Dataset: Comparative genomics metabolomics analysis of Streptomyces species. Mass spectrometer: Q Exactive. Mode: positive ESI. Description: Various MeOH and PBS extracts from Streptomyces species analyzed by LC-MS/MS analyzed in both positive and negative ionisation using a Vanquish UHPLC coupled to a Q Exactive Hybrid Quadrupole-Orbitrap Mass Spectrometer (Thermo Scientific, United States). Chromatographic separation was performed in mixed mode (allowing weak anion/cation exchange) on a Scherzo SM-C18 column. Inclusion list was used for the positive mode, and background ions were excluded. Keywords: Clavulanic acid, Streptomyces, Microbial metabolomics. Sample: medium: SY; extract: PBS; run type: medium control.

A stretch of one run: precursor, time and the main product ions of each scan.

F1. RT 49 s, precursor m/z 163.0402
moz = [163.0396,157.0349,153.0427,153.0093,152.0329,149.0664,149.0082,147.0503,146.0306,143.0277,140.0243,139.9826,135.0320,134.9990,131.0560,131.0191,130.0382,129.0399,128.0195,123.0141,118.0358,117.0550,117.0216,116.9665,105.0221,105.0037,100.0249,84.9603];
height = [8.48,11.74,17.07,9.27,24.78,7.68,7.42,19.75,9.28,9.42,100.00,16.50,30.93,15.55,6.85,26.86,21.04,21.30,36.91,7.71,12.01,6.37,7.44,13.95,9.27,24.83,28.66,7.92];

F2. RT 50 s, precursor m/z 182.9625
moz = [172.9782,165.0069,162.9939,155.0228,153.0096,144.9833,137.0120,134.9990,116.9887,105.0038];
height = [9.01,15.53,96.63,4.00,72.12,7.23,9.12,100.00,6.40,5.73];

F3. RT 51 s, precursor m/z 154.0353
moz = [154.0351,152.0332,149.0660,149.0302,148.0269,147.0503,146.0298,140.0243,131.0555,131.0194,130.0381,130.0170,129.0399,128.0195,125.0116,123.0142,121.0360,120.0327,118.0356,108.0039,107.0013,105.0037,103.0254,102.0224,100.0249,86.9933,82.0145,81.0341];
height = [18.66,9.80,32.91,20.75,4.99,39.55,8.67,100.00,36.91,85.01,13.61,21.66,50.29,30.18,6.10,8.99,7.24,10.13,31.45,5.13,20.15,22.45,13.78,18.74,68.46,6.61,5.38,5.54];

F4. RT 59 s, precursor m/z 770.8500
moz = [430.9136,362.9261,294.9386,226.9514,158.9641,90.9771];
height = [11.86,25.83,5.05,100.00,68.85,95.61];

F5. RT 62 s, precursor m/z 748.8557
moz = [408.9193,362.9261,340.9318,272.9444,226.9516,204.9571,158.9641,90.9772];
height = [14.10,4.12,8.65,31.01,62.01,13.35,40.80,100.00];

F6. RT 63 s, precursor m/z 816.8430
moz = [408.9194,362.9262,340.9315,272.9444,226.9515,204.9571,158.9642,90.9772];
height = [17.92,7.76,7.16,31.05,67.09,13.04,44.68,100.00];

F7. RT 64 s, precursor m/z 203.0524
moz = [203.0527,129.1388,112.1124,84.0814,72.0815];
height = [32.03,79.10,100.00,17.02,4.91];

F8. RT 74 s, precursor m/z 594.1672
moz = [365.1056,252.0512,203.0527,160.0039,148.0039];
height = [30.03,100.00,9.09,6.04,14.29];

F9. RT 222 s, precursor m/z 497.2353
moz = [229.1547,137.0459,70.0658];
height = [97.61,21.18,100.00];

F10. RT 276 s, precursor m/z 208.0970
moz = [208.0943,191.1061,190.0862,190.0326,180.1019,166.0864,162.0914,162.0545,149.9406,149.0601,148.0757,147.1171,145.1016,144.0807,144.0658,134.0965,124.0756,120.0810,119.0857,117.0702,107.0494,105.0701,103.0548,101.0601,98.0606,91.0548,84.0816,70.0659];
height = [57.86,4.54,9.32,8.23,10.53,21.14,43.75,6.42,5.88,37.65,5.44,7.90,4.50,5.59,4.55,15.62,5.10,100.00,16.02,5.31,10.14,13.51,6.96,4.70,5.50,9.34,5.44,4.66];

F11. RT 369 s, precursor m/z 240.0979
moz = [240.1017,222.0875,210.0874,204.0769,196.0715,176.0820,164.0822,139.0503,133.0399,126.0551,124.0394,115.0502,108.0448,98.0605,96.0448,87.0559,80.0502,70.0659];
height = [100.00,50.49,11.83,10.73,3.27,73.73,4.59,8.09,9.67,10.55,4.01,3.56,7.89,4.67,4.26,7.32,9.40,4.69];

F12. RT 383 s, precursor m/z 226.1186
moz = [226.1205,208.1099,208.0946,208.0289,202.9234,195.0465,190.0179,180.1135,180.0659,167.0817,166.0439,164.0714,162.1032,152.0713,138.1024,138.0929,138.0556,137.1074,129.1025,126.0550,126.0226,112.0762,110.0721,98.0608,96.0816,84.0814,84.0451,70.0659];
height = [81.30,12.81,5.83,7.48,6.09,34.40,10.78,100.00,6.98,6.77,8.63,10.69,10.02,9.45,30.05,6.45,9.16,14.56,60.94,32.76,9.28,8.14,8.62,7.52,6.64,44.90,5.81,17.42];

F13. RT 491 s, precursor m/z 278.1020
moz = [278.1006,233.1648,232.0967,186.1104,186.0911,149.0599,146.0602,131.0493,130.0501,120.0811,110.0717,107.0495,103.0547,91.0547,86.0970,85.0290,79.0549,70.0658];
height = [69.09,6.48,100.00,5.16,24.49,5.96,4.06,36.43,4.14,45.48,4.67,20.13,52.59,6.23,16.08,4.55,6.08,5.69];

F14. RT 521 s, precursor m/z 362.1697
moz = [251.1006,248.1283,232.0969,222.0760,170.0449,153.0408,152.0569,138.0188,120.0811];
height = [4.05,10.33,4.91,4.32,13.93,5.71,100.00,4.41,5.70];

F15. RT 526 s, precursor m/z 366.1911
moz = [366.1893,348.1818,330.1694,320.1856,288.1079,270.0970,252.0865,242.1022,234.1124,226.1071,225.1387,224.0917,202.1074,198.1125,182.0813,156.0291,154.0499,140.0341,138.0913,138.0186,126.0551,123.0806,112.0396,95.0860,93.0704,81.0704,81.0341];
height = [53.32,15.16,5.48,43.41,6.29,17.97,18.33,49.49,49.41,6.38,4.75,8.46,5.99,13.68,16.50,46.02,14.71,5.72,40.16,100.00,4.16,39.97,8.19,21.11,5.79,4.79,12.82];

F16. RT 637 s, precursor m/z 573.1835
moz = [389.1427,388.1386,229.0701,182.0579,86.0973,70.0660];
height = [100.00,45.80,8.89,9.14,5.96,6.05];

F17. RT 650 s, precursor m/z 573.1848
moz = [389.1427,388.1386,230.0745,229.0711,182.0581,86.0970,70.0657];
height = [100.00,42.21,5.38,8.88,4.97,8.65,4.30];

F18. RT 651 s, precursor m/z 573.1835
moz = [389.1429,388.1389,230.0746,229.0710,182.0584,86.0971,70.0658];
height = [100.00,38.09,5.07,9.80,4.99,5.88,4.37];

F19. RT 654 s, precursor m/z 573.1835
moz = [389.1428,388.1388,230.0745,229.0728,204.0637,182.0581,70.0659];
height = [100.00,39.48,5.59,7.45,4.21,5.21,5.15];

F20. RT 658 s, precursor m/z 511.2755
moz = [511.2825,467.1894,384.1073,369.0854,283.1291,116.0710,70.0659];
height = [4.08,6.45,4.47,5.06,35.23,26.68,100.00];

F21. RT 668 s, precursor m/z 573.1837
moz = [389.1426,388.1393,230.0751,229.0714,182.0584,86.0975,70.0660];
height = [100.00,57.18,6.53,7.83,6.95,8.86,5.15];

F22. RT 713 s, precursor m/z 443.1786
moz = [403.1557,402.1522,223.0768,222.0734];
height = [100.00,12.23,9.30,13.51];

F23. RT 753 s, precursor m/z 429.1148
moz = [429.1143,388.1736,370.1634,326.1729,310.0901,248.0893,237.0886,215.1066,215.0164,133.0653,105.0704];
height = [12.78,79.64,8.08,30.96,30.93,19.69,26.29,6.45,64.21,4.90,100.00];

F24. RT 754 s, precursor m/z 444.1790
moz = [403.1558,402.1521,223.0771,222.0737];
height = [100.00,10.17,9.49,12.62];

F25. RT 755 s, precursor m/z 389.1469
moz = [389.1438,371.1629,371.1256,353.1553,343.1708,327.1761,326.1698,311.0931,310.0896,293.0829,292.0794,265.0858,264.0828,257.0974,256.0920,249.0926,248.0893];
height = [100.00,3.12,0.79,2.06,3.07,17.04,0.76,11.97,7.24,1.99,1.14,0.85,0.74,1.86,0.79,7.93,5.62];

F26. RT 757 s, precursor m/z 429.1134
moz = [429.1148,388.1736,370.1623,342.1680,326.1726,310.0898,292.0798,256.0948,248.0891,237.0885,215.1064,215.0163,133.0651,105.0703];
height = [12.29,89.11,7.06,4.99,34.38,39.99,4.60,5.85,26.25,27.93,7.85,61.91,4.38,100.00];

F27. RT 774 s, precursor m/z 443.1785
moz = [403.1558,402.1519,223.0771,222.0738];
height = [100.00,11.94,10.33,14.72];

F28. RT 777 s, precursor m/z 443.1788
moz = [403.1557,402.1525,223.0773,222.0738];
height = [100.00,12.08,11.82,15.61];

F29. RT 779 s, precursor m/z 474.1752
moz = [474.1741,460.9907,402.1523,386.1576,273.1486,261.9011,222.0739,88.0401,86.0973];
height = [62.16,4.68,100.00,11.60,6.12,4.44,22.81,5.70,8.39];

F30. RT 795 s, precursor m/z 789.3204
moz = [410.1551,392.1446,364.1490,348.1547,331.0640,279.0838,256.0943,246.0721];
height = [100.00,21.84,10.82,59.28,10.22,22.17,11.52,9.10];

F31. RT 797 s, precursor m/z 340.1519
moz = [340.1518,270.1100,262.0687];
height = [100.00,3.94,85.79];

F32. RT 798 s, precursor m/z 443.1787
moz = [403.1558,402.1520,223.0770,222.0738];
height = [100.00,12.36,10.78,13.22];

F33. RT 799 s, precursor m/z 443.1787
moz = [403.1556,402.1523,223.0771,222.0737];
height = [100.00,11.82,11.58,14.65];

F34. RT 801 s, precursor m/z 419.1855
moz = [401.1109,387.1306,271.1136,270.1102,245.0899,193.0302,192.0267,139.0368,137.0573,123.0421];
height = [5.95,10.89,100.00,45.87,4.48,8.58,17.18,4.21,5.18,8.82];

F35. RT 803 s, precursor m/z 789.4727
moz = [789.4758,410.1549,392.1446,364.1483,348.1546,279.0840,256.0949,246.0708,215.0687,184.0739];
height = [51.86,100.00,20.62,12.37,63.18,21.98,12.18,10.18,4.73,8.45];

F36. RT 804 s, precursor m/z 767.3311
moz = [402.1911,402.1461,388.1731,370.1635,326.1725,310.0900,292.0793,248.0896];
height = [5.45,12.32,100.00,5.19,23.71,24.16,4.31,16.56];

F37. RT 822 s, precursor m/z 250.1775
moz = [250.1776,209.0784,209.0187];
height = [86.91,5.99,100.00];

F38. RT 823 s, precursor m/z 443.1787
moz = [403.1556,402.1519,223.0771,222.0738];
height = [100.00,11.64,10.29,13.85];

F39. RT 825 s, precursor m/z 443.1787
moz = [403.1557,402.1522,223.0772,222.0738];
height = [100.00,11.21,10.21,13.73];

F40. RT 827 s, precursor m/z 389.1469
moz = [389.1446,371.1697,353.1537,343.1689,327.1760,326.1701,311.0931,311.0604,310.0891,293.0815,292.0774,265.0876,264.0852,257.0969,256.0935,249.0928,248.0894,229.0702,161.0187,123.0416];
height = [100.00,2.39,0.87,1.77,12.92,0.84,10.31,0.64,5.66,1.53,0.97,0.89,0.74,1.32,0.61,5.75,4.41,0.53,0.68,0.75];

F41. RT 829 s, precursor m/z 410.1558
moz = [410.1523,393.1642,392.1444,364.1489,348.1545,279.0840,256.0944,246.0715,215.0680,105.0703];
height = [48.24,6.16,35.30,22.36,100.00,33.15,18.36,7.64,4.14,4.87];

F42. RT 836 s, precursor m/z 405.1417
moz = [405.1396,387.1310,343.1678,271.1133,270.1086,204.0631,203.0548,192.0267,184.0750,162.0157,123.0804];
height = [100.00,64.75,7.58,23.07,7.51,10.79,11.53,2.95,6.40,5.04,2.80];

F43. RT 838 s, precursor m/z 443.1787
moz = [403.1557,402.1523,223.0772,222.0738];
height = [100.00,10.85,10.51,14.69];

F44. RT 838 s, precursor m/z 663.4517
moz = [663.4462,607.3917,551.3285,509.1687,495.2659,439.2033,383.1408,327.0782,251.0470,175.1335,147.1174,117.0914,115.0757,99.0815,87.0448];
height = [11.28,45.65,79.98,7.10,100.00,68.99,53.86,84.57,8.40,6.00,5.51,10.20,7.28,4.37,8.49];

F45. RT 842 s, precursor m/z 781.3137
moz = [402.1521,222.0738,184.0734];
height = [100.00,15.82,11.15];

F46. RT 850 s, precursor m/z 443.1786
moz = [403.1557,402.1528,223.0771,222.0739];
height = [100.00,11.01,9.39,14.14];

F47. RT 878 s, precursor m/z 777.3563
moz = [400.1730,382.1624,350.1363,322.1405,304.0796,244.0574];
height = [35.23,91.75,100.00,17.66,13.44,4.47];

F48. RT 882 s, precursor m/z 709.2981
moz = [709.2996,641.2397,608.3948,500.1953,496.2702,495.2651,337.1700,334.8815,208.1127,204.0631,203.0561,182.0818,170.8495,137.9775,117.0913,99.0246,91.9187];
height = [100.00,43.97,8.47,9.77,10.11,5.77,21.31,5.50,15.34,17.53,10.22,7.02,5.67,6.34,7.60,5.26,6.68];

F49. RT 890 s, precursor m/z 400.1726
moz = [383.1655,383.1007,351.1396,350.1366,323.1444,305.0826];
height = [42.72,15.82,100.00,5.44,15.27,9.23];

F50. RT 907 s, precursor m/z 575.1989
moz = [575.2047,543.1736,388.1393,387.1294,377.1475,229.0713,204.0634,182.0585];
height = [30.88,6.19,100.00,5.65,19.84,14.82,5.72,9.67];

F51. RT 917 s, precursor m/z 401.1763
moz = [401.1733,383.1655,383.1011,351.1398,339.2336,323.1447,305.0819,237.1126,199.9005,197.0789,184.0765,182.0815,170.0605,166.9267,140.0708,137.0580,123.0420];
height = [7.06,49.41,86.72,100.00,4.71,13.48,8.36,4.40,4.04,5.40,4.60,26.20,11.44,4.19,4.90,5.43,10.61];
